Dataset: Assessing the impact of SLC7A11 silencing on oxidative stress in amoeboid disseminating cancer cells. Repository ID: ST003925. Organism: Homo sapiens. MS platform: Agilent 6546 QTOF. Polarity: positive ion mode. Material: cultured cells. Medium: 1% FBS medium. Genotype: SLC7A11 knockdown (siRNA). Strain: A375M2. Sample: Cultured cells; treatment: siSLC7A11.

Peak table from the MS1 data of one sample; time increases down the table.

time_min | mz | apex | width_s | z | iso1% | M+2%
0.22 | 125.985 | 7.1e3 | 10 | - | - | -
0.24 | 382.821 | 5.1e3 | 11 | - | - | -
0.24 | 275.866 | 4.7e3 | 10 | - | - | -
0.26 | 143.153 | 9.9e3 | 8 | - | - | -
0.26 | 298.881 | 4.8e3 | 14 | - | - | -
0.27 | 160.180 | 2.0e4 | 8 | 1 | 12 | -
0.27 | 145.909 | 5.0e3 | 11 | - | - | -
0.27 | 160.923 | 4.8e3 | 11 | - | - | -
0.29 | 252.864 | 1.4e4 | 12 | - | - | -
0.29 | 320.850 | 9.1e3 | 9 | - | - | -
0.29 | 134.099 | 5.5e3 | 26 | - | - | -
0.29 | 512.781 | 4.7e3 | 11 | - | - | -
0.31 | 120.935 | 1.6e4 | 6 | - | - | -
0.31 | 116.088 | 5.0e3 | 28 | - | - | -
0.31 | 225.902 | 4.8e3 | 12 | - | - | -
0.31 | 185.892 | 4.6e3 | 16 | - | - | -
0.32 | 282.892 | 1.2e4 | 12 | - | - | -
0.32 | 233.890 | 9.6e3 | 15 | - | - | -
0.32 | 340.845 | 5.0e3 | 11 | - | - | -
0.32 | 466.772 | 4.6e3 | 10 | - | - | -
0.34 | 450.808 | 1.2e4 | 11 | - | - | -
0.34 | 118.947 | 1.2e4 | 15 | - | - | -
0.34 | 224.885 | 7.4e3 | 13 | - | - | -
0.34 | 304.885 | 6.4e3 | 10 | - | - | -
0.34 | 258.881 | 5.6e3 | 11 | - | - | -
0.36 | 255.943 | 8.9e3 | 16 | - | - | -
0.36 | 109.941 | 8.1e3 | 14 | - | - | -
0.36 | 642.735 | 6.7e3 | 11 | - | - | -
0.36 | 205.912 | 5.2e3 | 10 | - | - | -
0.37 | 218.889 | 7.4e3 | 15 | - | - | -
0.37 | 456.825 | 5.9e3 | 12 | - | - | -
0.37 | 332.856 | 5.6e3 | 9 | - | - | -
0.39 | 434.842 | 1.4e4 | 10 | - | - | -
0.39 | 206.928 | 6.5e3 | 14 | - | - | -
0.39 | 648.755 | 5.5e3 | 10 | - | - | -
0.39 | 242.916 | 5.1e3 | 11 | - | - | -
0.41 | 394.850 | 6.6e3 | 17 | - | - | -
0.42 | 626.769 | 9.6e3 | 11 | - | - | -
0.42 | 824.710 | 7.7e3 | 9 | - | - | -
0.42 | 648.749 | 6.3e3 | 11 | - | - | -
0.42 | 632.785 | 5.9e3 | 11 | - | - | -
0.42 | 808.745 | 5.2e3 | 8 | - | - | -
0.44 | 410.817 | 1.0e4 | 15 | - | - | -
0.44 | 802.731 | 8.8e3 | 12 | - | - | -
0.44 | 321.872 | 6.4e3 | 12 | - | - | -
0.44 | 553.366 | 5.6e3 | 6 | - | - | -
0.44 | 818.699 | 5.5e3 | 10 | - | - | -
0.46 | 214.927 | 2.3e4 | 16 | - | - | -
0.46 | 604.789 | 1.6e4 | 13 | - | - | -
0.46 | 610.804 | 1.2e4 | 12 | - | - | -
0.46 | 409.853 | 5.9e3 | 11 | - | - | -
0.46 | 594.835 | 5.4e3 | 16 | - | - | -
0.46 | 554.390 | 4.8e3 | 7 | - | - | -
0.46 | 127.072 | 4.6e3 | 16 | - | - | -
0.46 | 497.833 | 4.6e3 | 20 | - | - | -
0.47 | 532.436 | 8.8e3 | 9 | 1 | 39 | -
0.47 | 978.690 | 6.4e3 | 13 | - | - | -
0.47 | 1000.671 | 5.1e3 | 11 | - | - | -
0.47 | 107.962 | 4.8e3 | 17 | - | - | -
0.49 | 780.752 | 1.4e4 | 71 | - | - | -
0.49 | 560.468 | 1.1e4 | 11 | 1 | 48 | -
0.49 | 392.887 | 4.7e3 | 7 | - | - | -
0.51 | 466.327 | 1.4e4 | 12 | 1 | 25 | -
0.51 | 1154.655 | 5.5e3 | 18 | - | - | -
0.51 | 1330.616 | 4.8e3 | 47 | - | - | -
0.54 | 118.085 | 9.2e3 | 24 | - | - | -
0.54 | 414.848 | 6.4e3 | 19 | - | - | -
0.56 | 177.974 | 5.8e3 | 48 | - | - | -
0.57 | 926.761 | 7.4e3 | 35 | - | - | -
0.57 | 1102.717 | 6.7e3 | 14 | - | - | -
0.57 | 568.851 | 4.9e3 | 6 | - | - | -
0.59 | 590.801 | 1.2e4 | 80 | - | - | -
0.59 | 766.765 | 9.9e3 | 50 | - | - | -
0.59 | 178.974 | 7.1e3 | 39 | - | - | -
0.59 | 1118.712 | 4.6e3 | 28 | - | - | -
0.61 | 880.822 | 6.7e3 | 24 | - | - | -
0.61 | 1080.765 | 6.1e3 | 8 | - | - | -
0.61 | 567.846 | 5.9e3 | 42 | - | - | -
0.62 | 581.808 | 1.2e4 | 36 | - | - | -
0.62 | 904.780 | 1.0e4 | 27 | - | - | -
0.62 | 532.408 | 8.4e3 | 23 | - | - | -
0.62 | 1118.688 | 8.3e3 | 29 | - | - | -
0.62 | 391.883 | 7.5e3 | 67 | - | - | -
0.64 | 726.838 | 1.8e4 | 39 | 1 | 12 | 8
0.64 | 1116.709 | 1.6e4 | 46 | - | - | -
0.64 | 757.770 | 6.5e3 | 22 | - | - | -
0.64 | 1294.654 | 4.7e3 | 33 | - | - | -
0.66 | 1080.742 | 1.1e4 | 26 | - | - | -
0.66 | 1484.599 | 4.6e3 | 21 | - | - | -
0.66 | 946.774 | 4.5e3 | 6 | - | - | -
0.67 | 942.728 | 8.8e3 | 34 | - | - | -
0.67 | 1118.696 | 8.4e3 | 20 | - | - | -
0.67 | 704.859 | 7.1e3 | 35 | - | - | -
0.67 | 1270.694 | 6.8e3 | 31 | - | - | -
0.69 | 728.817 | 1.5e4 | 27 | - | - | -
0.69 | 1292.672 | 1.1e4 | 36 | 1 | 19 | -
0.69 | 1308.638 | 6.3e3 | 38 | - | - | -
0.69 | 1468.635 | 6.2e3 | 31 | - | - | -
0.69 | 110.939 | 4.5e3 | 18 | - | - | -
0.71 | 918.769 | 1.6e4 | 37 | - | - | -
0.71 | 528.896 | 1.3e4 | 32 | - | - | -
0.71 | 100.075 | 5.3e3 | 36 | - | - | -
0.71 | 1056.782 | 4.9e3 | 35 | - | - | -
0.71 | 1102.745 | 4.5e3 | 21 | - | - | -
0.72 | 902.800 | 1.5e4 | 33 | 1 | 15 | -
0.72 | 1132.676 | 9.0e3 | 21 | - | - | -
0.72 | 923.007 | 8.8e3 | 80 | - | - | -
0.72 | 750.797 | 8.4e3 | 41 | - | - | -
0.72 | 1254.725 | 7.3e3 | 35 | - | - | -
0.72 | 1314.673 | 5.9e3 | 18 | - | - | -
0.72 | 160.964 | 5.5e3 | 41 | - | - | -
0.72 | 104.106 | 4.6e3 | 31 | - | - | -
0.74 | 940.747 | 1.7e4 | 55 | 1 | 15 | -
0.74 | 1094.731 | 1.3e4 | 33 | - | - | -
0.74 | 159.963 | 6.1e3 | 44 | - | - | -
0.74 | 1452.669 | 4.9e3 | 37 | - | - | -
0.76 | 574.834 | 9.5e3 | 58 | - | - | -
0.76 | 358.881 | 6.9e3 | 46 | - | - | -
0.76 | 110.939 | 5.9e3 | 28 | - | - | -
0.76 | 1278.686 | 4.5e3 | 26 | - | - | -
0.77 | 1102.723 | 6.5e3 | 32 | - | - | -
0.77 | 1122.723 | 5.5e3 | 19 | - | - | -
0.77 | 103.955 | 5.2e3 | 44 | - | - | -
0.79 | 1314.651 | 6.3e3 | 46 | 1 | 25 | -
0.79 | 1308.657 | 4.7e3 | 17 | - | - | -
0.81 | 252.143 | 1.4e4 | 68 | 1 | 18 | -
0.81 | 398.873 | 1.1e4 | 114 | - | - | -
0.81 | 956.715 | 1.0e4 | 58 | - | - | -
0.81 | 1276.706 | 7.3e3 | 42 | 1 | 21 | -
0.82 | 1078.764 | 1.3e4 | 36 | - | - | -
0.82 | 356.892 | 9.9e3 | 70 | - | - | -
0.82 | 392.883 | 6.5e3 | 75 | - | - | -
0.82 | 1298.686 | 4.8e3 | 36 | - | - | -
0.82 | 603.787 | 4.7e3 | 55 | - | - | -
0.84 | 1100.742 | 9.9e3 | 46 | - | - | -
0.84 | 375.904 | 9.5e3 | 62 | - | - | -
0.84 | 394.872 | 8.0e3 | 69 | - | - | -
0.84 | 1122.726 | 5.8e3 | 43 | - | - | -
0.86 | 114.090 | 5.2e3 | 43 | - | - | -
0.86 | 1490.616 | 5.2e3 | 46 | - | - | -
0.86 | 551.867 | 4.9e3 | 45 | - | - | -
0.87 | 1080.761 | 5.2e3 | 19 | - | - | -
0.89 | 405.845 | 1.0e4 | 62 | - | - | -
0.89 | 923.024 | 5.4e3 | 19 | - | - | -
0.89 | 1276.729 | 4.6e3 | 10 | - | - | -
0.91 | 748.819 | 1.2e4 | 52 | - | - | -
0.91 | 962.729 | 8.3e3 | 34 | - | - | -
0.92 | 924.782 | 1.2e4 | 52 | - | - | -
0.92 | 1138.690 | 8.1e3 | 41 | - | - | -
0.92 | 568.845 | 5.2e3 | 47 | - | - | -
0.94 | 419.085 | 5.7e3 | 61 | - | - | -
0.96 | 214.927 | 1.6e4 | 20 | - | - | -
0.99 | 198.961 | 1.3e4 | 38 | - | - | -
0.99 | 1154.654 | 5.1e3 | 30 | - | - | -
1.02 | 396.895 | 2.1e4 | 81 | - | - | -
1.02 | 764.785 | 2.1e4 | 70 | - | - | -
1.09 | 572.857 | 1.6e4 | 65 | - | - | -
1.09 | 1138.691 | 7.6e3 | 20 | - | - | -
1.09 | 946.762 | 6.6e3 | 67 | - | - | -
1.09 | 1154.659 | 5.9e3 | 55 | - | - | -
1.09 | 354.859 | 5.5e3 | 51 | - | - | -
1.09 | 978.703 | 5.1e3 | 23 | - | - | -
1.11 | 1292.673 | 6.8e3 | 18 | - | - | -
1.12 | 158.968 | 2.1e4 | 37 | - | - | -
1.12 | 508.000 | 7.5e3 | 38 | - | - | -
1.14 | 1100.759 | 4.5e3 | 15 | - | - | -
1.16 | 962.729 | 9.3e3 | 36 | 1 | 19 | 21
1.16 | 594.839 | 9.0e3 | 64 | - | - | -
1.17 | 214.926 | 1.7e4 | 10 | - | - | -
1.17 | 1160.671 | 5.3e3 | 41 | - | - | -
1.21 | 770.801 | 7.2e3 | 69 | - | - | -
1.21 | 946.771 | 5.5e3 | 26 | - | - | -
1.22 | 1314.653 | 4.5e3 | 18 | - | - | -
1.24 | 136.061 | 8.6e3 | 57 | - | - | -
1.24 | 123.055 | 5.0e3 | 33 | - | - | -
1.26 | 786.767 | 1.3e4 | 62 | - | - | -
1.26 | 984.710 | 5.8e3 | 52 | - | - | -
1.29 | 1132.677 | 5.1e3 | 23 | - | - | -
1.34 | 802.746 | 6.5e3 | 14 | - | - | -
1.42 | 196.916 | 1.6e4 | 51 | - | - | -
1.42 | 414.847 | 5.7e3 | 10 | - | - | -
1.46 | 202.923 | 1.7e4 | 110 | - | - | -
1.46 | 201.101 | 7.7e3 | 54 | - | - | -
1.46 | 413.849 | 4.7e3 | 25 | - | - | -
1.47 | 808.748 | 6.1e3 | 96 | - | - | -
1.47 | 616.819 | 4.8e3 | 66 | - | - | -
1.49 | 610.805 | 1.4e4 | 107 | - | - | -
1.51 | 418.877 | 9.4e3 | 111 | - | - | -
1.52 | 198.917 | 6.3e3 | 103 | - | - | -
1.52 | 200.899 | 5.9e3 | 109 | - | - | -
1.54 | 236.909 | 4.5e3 | 33 | - | - | -
1.57 | 178.896 | 4.6e3 | 94 | - | - | -
1.59 | 199.940 | 5.5e3 | 43 | - | - | -
1.59 | 616.826 | 4.8e3 | 7 | - | - | -
1.62 | 802.732 | 8.0e3 | 101 | - | - | -
1.62 | 197.923 | 7.1e3 | 37 | - | - | -
1.62 | 206.929 | 5.1e3 | 44 | - | - | -
1.64 | 120.953 | 5.4e3 | 91 | - | - | -
1.66 | 590.804 | 5.7e3 | 7 | - | - | -
1.67 | 440.859 | 6.6e3 | 87 | - | - | -
